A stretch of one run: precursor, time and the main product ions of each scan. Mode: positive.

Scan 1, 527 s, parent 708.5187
# mass	Abundance [%]
251.0477	14
327.0746	34
328.0802	10
365.1331	24
366.1428	8
383.1379	44
384.1436	28
439.2010	63
440.2079	18
495.2668	36
496.2664	26
497.2636	11
607.3876	15
663.4528	100
664.4541	45
665.4560	17
666.4842	8
708.5090	82

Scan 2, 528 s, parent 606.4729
# mass	Abundance [%]
115.0741	10
117.0868	9
160.1339	9
173.1519	17
205.0874	8
266.8736	8
269.7165	9
270.2228	8
298.7304	8
307.2435	8
365.1362	8
414.8371	10
539.9056	9
597.9503	17
598.4546	23
598.9515	15
603.7690	9
606.4653	100

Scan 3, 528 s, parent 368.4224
# mass	Abundance [%]
162.8981	4
212.2382	4
365.1344	3
366.1364	33
366.2659	4
368.4229	100

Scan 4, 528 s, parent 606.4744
# mass	Abundance [%]
115.1110	6
117.0894	4
173.1517	8
175.1322	3
231.1928	5
233.1748	4
269.7165	4
298.7411	5
356.7757	3
365.1403	3
405.3194	3
597.9546	19
598.4537	16
598.9543	7
600.4300	7
600.9383	4
601.4423	3
606.4656	100

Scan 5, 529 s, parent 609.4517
# mass	Abundance [%]
115.1082	13
173.1520	14
231.1936	13
301.2173	8
308.2409	7
327.7606	7
330.2333	7
485.3822	10
597.9534	37
598.4561	23
598.9564	18
599.4516	8
600.4382	14
601.4379	8
606.4673	63
606.9673	78
607.4705	79
609.4438	100

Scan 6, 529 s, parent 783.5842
# mass	Abundance [%]
115.1117	14
117.0897	5
173.1534	18
174.1555	4
175.1283	4
231.1971	7
233.1727	6
365.1328	6
366.1317	4
469.3472	4
772.5869	4
773.0870	4
775.0487	4
780.5930	69
780.9255	4
781.0957	100
781.5967	43
783.5730	55

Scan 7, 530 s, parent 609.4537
# mass	Abundance [%]
115.1103	7
117.0905	6
173.1526	18
175.1296	5
231.1942	5
233.1733	8
269.7160	10
298.7356	8
597.9563	27
598.4554	36
598.9567	13
599.4615	5
600.4297	13
600.9327	8
606.4681	93
606.9706	84
607.4684	47
609.4470	100

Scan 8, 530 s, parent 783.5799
# mass	Abundance [%]
115.1102	16
117.0922	12
159.1351	5
173.1521	19
175.1338	6
231.1955	16
233.1732	13
298.7418	7
311.2139	5
365.1332	9
370.2567	5
427.2962	5
487.3224	5
780.5935	88
781.0945	93
781.3672	5
781.5972	50
783.5722	100

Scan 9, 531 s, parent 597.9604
# mass	Abundance [%]
115.1101	29
117.0899	19
173.1517	48
175.1304	10
212.1806	10
214.1542	10
231.1945	23
232.1977	11
233.1757	41
241.1989	8
243.1739	14
269.7171	23
272.1931	11
298.7378	10
327.7588	21
357.2749	13
405.3177	12
597.9524	100

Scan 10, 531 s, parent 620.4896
# mass	Abundance [%]
109.0807	7
135.0975	7
231.1968	6
233.1716	8
289.2390	9
366.1403	7
443.2484	7
597.9653	8
600.9373	7
611.9560	10
612.4767	14
612.9677	22
616.0834	7
616.9302	13
617.4391	20
617.9291	16
618.4202	11
620.4805	100

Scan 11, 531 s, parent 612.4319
# mass	Abundance [%]
115.1106	4
117.0904	3
173.1525	12
214.1532	6
231.1928	5
243.1762	4
272.1942	3
272.6974	4
301.2144	5
600.4327	10
600.9321	13
601.4360	7
601.9278	3
608.9432	62
609.4471	100
609.9481	52
610.4492	15
612.4237	36

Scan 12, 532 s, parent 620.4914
# mass	Abundance [%]
115.1109	7
117.0910	7
173.1495	8
278.2363	7
289.2380	5
312.7604	5
463.3582	6
608.9177	6
609.9404	5
611.9714	15
612.4871	8
616.9446	8
617.4310	21
617.9166	9
618.4318	6
618.5030	5
618.9338	6
620.4833	100

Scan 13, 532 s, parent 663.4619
# mass	Abundance [%]
261.1076	18
269.7133	18
307.1088	31
327.0747	85
351.9275	18
383.1386	100
384.1446	36
439.2036	43
440.2040	56
495.2609	29
510.2909	20
551.3356	18
552.3384	29
575.9390	18
607.3893	63
608.3967	29
609.3986	22
610.4086	29

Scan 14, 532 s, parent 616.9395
# mass	Abundance [%]
115.1122	16
118.0929	14
129.0929	9
173.1508	20
175.1309	13
231.1929	15
298.7477	9
328.2531	13
338.2247	10
608.4193	19
608.9079	13
611.9650	12
612.4683	15
613.4262	14
613.4918	11
613.9288	14
614.4828	11
616.9330	100

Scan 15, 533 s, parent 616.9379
# mass	Abundance [%]
115.1100	13
117.0898	10
133.0833	7
173.1515	23
280.1834	13
291.2188	8
298.7449	12
597.9509	19
598.4429	11
608.4165	35
608.9227	11
609.4191	10
611.9716	26
612.4624	17
612.9690	10
613.4374	19
613.9378	8
616.9332	100

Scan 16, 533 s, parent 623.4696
# mass	Abundance [%]
115.1112	6
173.1546	8
231.1908	5
233.1707	8
312.7614	4
347.2834	5
597.9455	6
598.4564	5
611.9700	12
612.9697	7
613.4764	5
619.9146	5
620.4839	77
620.9186	8
620.9852	100
621.4091	5
621.4868	44
623.4641	47

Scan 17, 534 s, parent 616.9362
# mass	Abundance [%]
115.1120	9
117.0910	6
173.1514	15
175.1427	4
231.1954	5
342.2881	4
597.9673	4
598.4507	5
608.4171	11
608.9124	9
609.4199	5
611.9666	19
612.4663	9
612.9263	6
613.4282	13
613.4777	11
613.9301	11
616.9320	100

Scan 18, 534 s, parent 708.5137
# mass	Abundance [%]
251.0445	7
307.1071	15
327.0779	37
365.1338	20
366.1386	7
383.1393	79
384.1401	27
439.2013	68
440.2099	22
442.2111	6
495.2653	34
496.2692	28
551.3220	8
607.3828	8
663.4532	100
664.4581	46
665.4666	18
708.5096	65

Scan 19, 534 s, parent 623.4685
# mass	Abundance [%]
117.0878	5
159.1367	4
173.1518	12
231.1943	6
269.7329	4
289.2390	4
597.9670	4
611.9700	9
612.4789	9
612.9632	7
613.4647	4
619.9131	6
620.4181	4
620.4842	93
620.9824	100
621.4855	39
621.9050	4
623.4624	58

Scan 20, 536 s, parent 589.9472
# mass	Abundance [%]
115.1099	28
117.0889	38
159.1405	10
173.1529	100
174.1565	19
175.1316	43
176.1360	14
231.1477	11
231.1972	30
232.1998	13
233.1705	48
291.2171	25
292.2164	13
349.2630	28
408.3070	10
465.3406	16
466.3328	12
587.9111	14

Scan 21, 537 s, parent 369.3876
# mass	Abundance [%]
266.9872	24
268.2572	22
310.1288	22
310.2968	22
324.3217	51
325.3229	23
366.0262	23
367.1374	35
367.3396	21
369.3870	100

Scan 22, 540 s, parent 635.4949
# mass	Abundance [%]
115.1097	6
117.0905	8
173.1503	8
231.1931	5
233.1696	5
289.2271	4
291.2271	4
301.2272	4
327.7550	5
545.3571	4
599.4490	4
626.9759	21
627.4775	16
627.9729	8
628.4762	7
629.4533	11
633.4205	5
635.4890	100

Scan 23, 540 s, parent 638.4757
# mass	Abundance [%]
115.1085	16
117.0883	7
173.1494	14
175.1310	9
232.1971	8
250.2079	7
311.2286	7
429.2880	7
529.8547	7
573.4453	8
626.9760	19
627.4726	22
627.9824	9
629.4442	13
635.4867	52
635.9909	100
636.4926	41
638.4698	74

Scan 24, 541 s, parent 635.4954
# mass	Abundance [%]
115.0748	4
115.1105	8
117.0898	7
173.1521	9
231.1943	7
232.2002	2
233.1739	3
298.7391	3
301.7106	3
327.7563	3
347.2756	2
356.7849	2
359.2635	3
626.9752	20
627.4769	17
627.9764	6
629.4536	3
635.4893	100

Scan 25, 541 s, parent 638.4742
# mass	Abundance [%]
115.1121	9
117.0907	6
173.1533	15
174.1545	5
231.1936	11
233.1688	6
269.7193	9
298.7397	8
626.9730	20
627.4767	16
627.9779	9
628.4785	7
629.4514	6
629.9385	6
635.4868	75
635.9882	100
636.4905	50
638.4675	78

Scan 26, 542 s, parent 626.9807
# mass	Abundance [%]
115.1113	36
173.1506	80
175.1332	12
214.1514	19
231.1939	48
233.1765	25
241.1965	16
243.1714	18
269.7159	43
272.1961	20
272.6994	16
289.2324	14
298.7415	17
299.2414	18
327.7566	33
357.2775	15
415.3355	12
626.9752	100

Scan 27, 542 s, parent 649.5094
# mass	Abundance [%]
107.9644	8
115.1127	27
117.0925	10
146.1265	9
174.1522	11
212.1977	9
261.1068	10
337.1034	45
338.1064	10
379.9098	9
597.3040	9
627.4761	9
640.9950	12
641.9994	13
645.9497	13
646.4506	13
646.9603	13
649.5005	100

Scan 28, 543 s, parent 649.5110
# mass	Abundance [%]
115.1082	4
116.1136	3
117.0899	3
173.1520	5
289.2441	4
314.2567	3
337.1028	16
338.1001	3
339.1082	3
627.4869	6
637.9380	4
640.9852	8
641.4965	4
645.9514	16
646.4582	15
646.9548	12
647.4478	13
649.5052	100

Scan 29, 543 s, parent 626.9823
# mass	Abundance [%]
115.1100	43
117.0901	16
173.1522	57
174.1561	10
175.1319	12
214.1551	10
231.1956	24
233.1729	9
243.1743	9
269.7144	26
270.2219	19
289.2367	12
291.2156	8
298.7369	19
299.2372	15
301.2160	11
327.7600	13
626.9758	100

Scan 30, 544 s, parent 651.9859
# mass	Abundance [%]
173.1522	13
337.1003	6
338.1035	5
563.4600	5
626.9724	8
627.4709	7
629.4550	5
640.9826	14
641.4882	9
641.9954	10
648.4291	12
648.9373	13
649.4351	9
649.5034	100
649.6249	5
649.9371	6
650.0034	91
651.9799	59

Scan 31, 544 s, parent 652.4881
# mass	Abundance [%]
115.1117	9
117.0908	8
173.1524	15
233.1723	6
337.1030	22
405.3182	4
626.9737	7
640.9999	10
641.4921	15
641.9853	8
647.9551	4
648.9261	12
649.4429	7
649.5065	100
650.0069	81
650.4059	5
650.5075	49
652.4819	48

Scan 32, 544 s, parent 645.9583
# mass	Abundance [%]
115.1128	9
173.1532	9
271.1228	9
327.7686	6
337.0916	8
347.2701	7
366.1295	7
619.4001	7
626.9676	10
627.4745	9
637.4357	14
640.9827	11
641.4845	12
641.9513	17
642.4613	6
642.9579	11
643.4661	11
645.9543	100

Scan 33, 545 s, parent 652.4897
# mass	Abundance [%]
115.1107	9
173.1514	15
227.2014	5
231.2033	6
233.1733	5
290.2358	6
337.1035	15
626.9808	4
640.9926	8
641.4891	5
642.0007	11
648.4434	4
648.9327	8
649.5027	97
649.9433	8
650.0082	100
650.5078	52
652.4847	73

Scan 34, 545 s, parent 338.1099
# mass	Abundance [%]
107.9666	35
184.8893	13
190.1270	17
335.9088	18
338.1070	100

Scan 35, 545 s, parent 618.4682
# mass	Abundance [%]
115.1105	27
117.0895	37
173.1522	100
175.1323	24
231.1946	35
232.1897	6
233.1741	37
289.2383	6
291.2167	19
292.2163	6
311.2575	7
347.2752	9
349.2537	10
407.2982	12
465.3385	11
615.9487	12
616.4419	6
618.4608	6

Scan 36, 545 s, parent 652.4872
# mass	Abundance [%]
115.1112	4
117.0905	4
173.1519	9
175.1296	4
231.1945	5
337.1047	9
640.9943	11
641.4839	5
641.9997	8
642.5094	4
642.9899	3
648.9395	5
649.4391	10
649.5040	100
649.9373	4
650.0052	91
650.5078	45
652.4842	55

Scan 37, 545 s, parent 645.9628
# mass	Abundance [%]
107.9645	36
115.1121	39
117.0890	52
173.1527	86
231.1964	28
233.1718	55
280.1889	41
338.7165	40
637.4341	64
637.9492	69
639.4382	29
640.9863	51
641.4921	45
641.9445	61
642.4534	100
642.9494	30
643.4636	43
643.4966	30

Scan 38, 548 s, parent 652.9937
# mass	Abundance [%]
115.1098	16
117.0907	8
173.1501	18
231.1924	11
234.1775	8
337.1028	12
627.9796	14
640.9976	18
641.4877	10
642.4851	7
649.4294	8
649.5035	100
649.9244	8
650.0065	92
650.5032	54
651.0095	13
651.4929	11
652.9872	43

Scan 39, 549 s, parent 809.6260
# mass	Abundance [%]
115.1093	33
117.0890	17
143.1045	10
173.1520	23
175.1301	9
188.1363	10
231.1973	16
233.1708	9
365.1394	9
371.0722	9
407.2996	10
427.2800	11
537.4926	9
640.9446	14
641.4380	9
806.5724	13
807.5281	11
809.6151	100

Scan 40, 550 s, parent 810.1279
# mass	Abundance [%]
117.0891	25
155.1270	9
173.1517	21
175.1327	13
214.1484	9
219.2113	8
231.1953	16
233.1918	8
271.0766	11
369.3087	9
371.2484	9
429.2900	15
447.3391	8
537.4095	9
640.3859	8
801.5777	9
807.5373	12
810.1176	100

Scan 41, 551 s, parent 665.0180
# mass	Abundance [%]
115.0718	7
115.1110	26
117.0890	10
132.1102	7
175.1290	8
247.2323	9
365.1332	8
423.3439	7
425.7198	9
495.2603	11
531.8932	7
619.8501	7
654.4646	9
655.9942	19
656.4985	12
656.9901	11
661.9755	7
665.0115	100

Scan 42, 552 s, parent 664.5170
# mass	Abundance [%]
115.1115	4
117.0890	6
173.1507	7
175.1292	3
231.1936	2
289.2348	2
298.7374	5
414.8268	2
655.9972	11
656.5016	5
656.9921	3
657.4514	2
657.4873	2
658.4845	3
659.4786	2
661.7210	2
662.4677	2
664.5085	100

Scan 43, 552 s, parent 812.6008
# mass	Abundance [%]
115.0715	10
115.1100	24
117.0909	14
173.1532	29
231.1948	8
233.1731	8
291.2185	11
300.2410	7
320.2375	7
371.2425	7
561.4631	7
809.6151	76
809.8314	9
810.1141	100
810.2130	8
810.5336	8
810.6174	68
812.5922	88

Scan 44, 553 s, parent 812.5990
# mass	Abundance [%]
115.1101	24
117.0916	10
173.1524	19
231.1945	17
232.2113	8
255.1555	7
313.1959	7
349.2565	6
365.1304	11
465.3464	7
669.9667	8
801.1091	7
801.6028	11
809.6113	95
809.7145	10
810.1171	100
810.6193	61
812.5950	78

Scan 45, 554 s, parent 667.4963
# mass	Abundance [%]
115.1103	8
117.0903	6
173.1535	12
174.1563	3
175.1318	3
231.1940	9
233.1718	4
269.7195	4
272.1945	3
298.7376	4
655.9987	9
656.4955	12
657.0027	4
658.9807	3
664.5120	91
665.0133	100
665.5131	44
667.4913	74

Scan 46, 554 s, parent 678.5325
# mass	Abundance [%]
107.9655	5
115.0777	5
115.1101	5
117.0925	5
210.0950	5
231.1927	8
337.1035	16
365.1347	44
366.1428	9
445.2608	6
642.9302	5
670.0038	5
671.5070	6
674.9727	20
675.4697	21
675.9761	17
676.9977	9
678.5244	100

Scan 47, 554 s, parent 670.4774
# mass	Abundance [%]
115.1096	6
173.1528	8
658.4702	4
658.9767	6
659.4760	5
666.9901	60
667.4909	100
667.9924	40
668.4929	14
670.4686	24

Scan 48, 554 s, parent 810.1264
# mass	Abundance [%]
115.1102	15
117.0903	14
118.0974	4
157.1194	5
173.1521	21
174.1565	6
175.1305	6
231.1949	6
233.1704	12
298.7448	4
365.1341	6
503.3677	4
669.4717	4
669.9709	5
797.5370	4
801.1138	4
808.5677	4
810.1165	100

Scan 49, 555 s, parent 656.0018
# mass	Abundance [%]
115.1109	13
117.0902	13
173.1526	46
174.1544	9
175.1316	6
231.1930	24
233.1719	14
241.1953	5
243.1740	6
269.7167	18
270.2194	10
289.2333	5
298.7359	11
299.2393	9
301.2165	9
327.7611	10
356.7795	8
655.9951	100

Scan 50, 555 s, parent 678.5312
# mass	Abundance [%]
117.0910	4
173.1546	10
174.1561	7
255.2303	4
337.0997	10
338.1029	4
365.1333	43
366.1388	9
367.1443	5
489.3479	4
656.0003	4
666.9711	5
670.0021	4
674.9749	21
675.4733	19
675.9788	12
676.4869	8
678.5238	100

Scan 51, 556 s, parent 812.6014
# mass	Abundance [%]
115.1087	8
117.0888	9
173.1528	13
175.1306	4
231.1951	6
232.1900	3
233.1711	6
243.1849	3
801.5959	3
808.6177	5
809.6127	62
810.1187	100
810.5523	3
810.6146	34
812.5978	48

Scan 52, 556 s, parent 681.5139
# mass	Abundance [%]
157.1216	4
173.1519	11
255.2344	5
300.2995	4
337.0994	17
338.1103	9
365.1353	23
366.1369	7
519.0183	4
656.4998	7
670.0155	5
671.0203	5
677.4621	5
677.9512	6
678.4616	6
678.5256	100
679.0261	78
679.5278	58

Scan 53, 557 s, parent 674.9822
# mass	Abundance [%]
115.1091	12
117.0898	8
173.1485	10
255.2295	9
337.1016	10
338.1082	6
365.1335	24
589.4724	6
597.7750	5
655.9821	7
666.4625	8
670.5153	6
670.9651	11
671.4659	16
671.9714	10
672.6186	5
673.4687	11
674.9740	100

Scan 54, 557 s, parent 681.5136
# mass	Abundance [%]
115.1109	4
117.0898	5
173.1539	7
231.1942	7
255.2308	11
337.1061	12
365.1339	15
366.1377	6
670.0093	7
670.5132	7
677.9622	7
678.4584	7
678.5258	99
678.9501	7
679.0259	100
679.5285	42
679.8531	4
681.5034	40

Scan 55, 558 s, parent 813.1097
# mass	Abundance [%]
115.1110	17
117.0897	11
159.1368	6
173.1523	26
231.1991	5
233.1733	4
369.2661	6
429.2818	5
559.3467	4
570.3990	4
646.5392	4
669.4564	5
777.5456	5
801.5928	6
809.6137	68
810.1176	100
810.6143	61
811.1147	33

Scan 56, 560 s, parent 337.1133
# mass	Abundance [%]
107.9623	100
153.0955	70
334.0489	67
335.1772	67
335.2527	73

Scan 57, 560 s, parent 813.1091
# mass	Abundance [%]
115.1088	4
116.1170	4
117.0900	13
118.0914	4
173.1538	12
231.1941	4
269.7175	3
407.2840	3
801.1019	5
803.5836	5
809.6138	60
809.9608	4
810.0295	3
810.1168	100
810.6166	52
811.1127	20

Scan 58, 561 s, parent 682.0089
# mass	Abundance [%]
115.0745	6
115.1120	9
117.0892	7
173.1541	15
301.2162	5
337.1019	9
365.1317	28
366.1358	8
442.7457	4
670.5167	6
671.0103	6
675.8290	4
678.4491	8
678.5216	82
679.0268	100
679.5269	81
680.0251	29
681.9999	14

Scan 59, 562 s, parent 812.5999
# mass	Abundance [%]
115.1092	13
117.0903	5
173.1508	24
175.1310	6
231.1957	7
233.1732	7
234.1823	5
371.2314	9
429.2824	5
561.3896	5
795.5430	6
801.5907	5
802.0986	5
804.5684	4
809.6131	100
810.1173	92
810.6173	59
812.5945	61

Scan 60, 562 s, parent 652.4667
# mass	Abundance [%]
115.1101	22
173.1515	42
175.1309	19
231.1929	29
233.1738	26
249.1990	15
269.7191	19
289.2425	24
298.7334	27
327.7619	30
337.1031	38
338.1071	23
356.7790	16
405.3214	26
407.3030	17
649.4868	100
649.9816	73
650.4944	32

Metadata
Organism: Homo sapiens
Mass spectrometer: maXis
Sample: material: skin swab
Dataset: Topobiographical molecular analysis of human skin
